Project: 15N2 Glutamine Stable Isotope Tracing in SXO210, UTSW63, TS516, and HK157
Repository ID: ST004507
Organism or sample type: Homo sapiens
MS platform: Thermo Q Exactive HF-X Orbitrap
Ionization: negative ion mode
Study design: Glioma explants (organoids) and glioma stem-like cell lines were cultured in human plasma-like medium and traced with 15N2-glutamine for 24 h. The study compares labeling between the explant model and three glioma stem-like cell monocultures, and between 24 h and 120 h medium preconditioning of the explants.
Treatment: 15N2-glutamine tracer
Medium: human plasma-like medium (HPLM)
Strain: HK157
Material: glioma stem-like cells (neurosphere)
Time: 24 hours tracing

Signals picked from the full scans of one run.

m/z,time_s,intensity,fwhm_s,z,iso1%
223.029,65,2.4e5,7,-,-
239.060,65,2.3e5,9,-,-
165.041,65,1.7e5,13,-,-
699.498,65,1.0e5,23,-,-
101.042,65,6.5e4,37,-,-
887.567,66,7.6e5,11,1,53
473.283,66,6.8e5,8,1,32
269.249,66,5.7e5,10,1,15
253.217,66,5.7e5,11,1,22
293.180,66,5.7e5,10,-,-
788.546,66,5.5e5,17,-,-
319.195,66,5.0e5,7,-,-
269.131,66,3.5e5,6,-,-
840.578,66,3.5e5,17,-,-
319.231,66,3.4e5,11,-,-
838.562,66,3.4e5,16,1,53
307.195,66,3.3e5,7,-,-
742.541,66,3.2e5,17,1,46
297.244,66,3.2e5,11,-,-
750.546,66,3.1e5,11,-,-
211.134,66,2.8e5,7,-,-
248.973,66,2.8e5,13,-,-
416.022,66,2.7e5,7,-,-
861.552,66,2.7e5,10,-,-
168.950,66,2.6e5,5,-,-
319.159,66,2.6e5,6,-,-
722.514,66,2.6e5,17,-,-
251.202,66,2.4e5,7,-,-
844.609,66,2.3e5,17,-,-
883.536,66,2.3e5,13,1,73
435.958,66,2.3e5,6,-,-
716.525,66,2.2e5,18,1,46
321.211,66,2.2e5,5,-,-
171.103,66,2.1e5,16,-,-
311.975,66,2.0e5,7,-,-
764.525,66,1.9e5,5,-,-
659.413,66,1.9e5,18,1,34
714.509,66,1.7e5,6,-,-
101.062,66,1.7e5,21,-,-
333.174,66,1.6e5,7,-,-
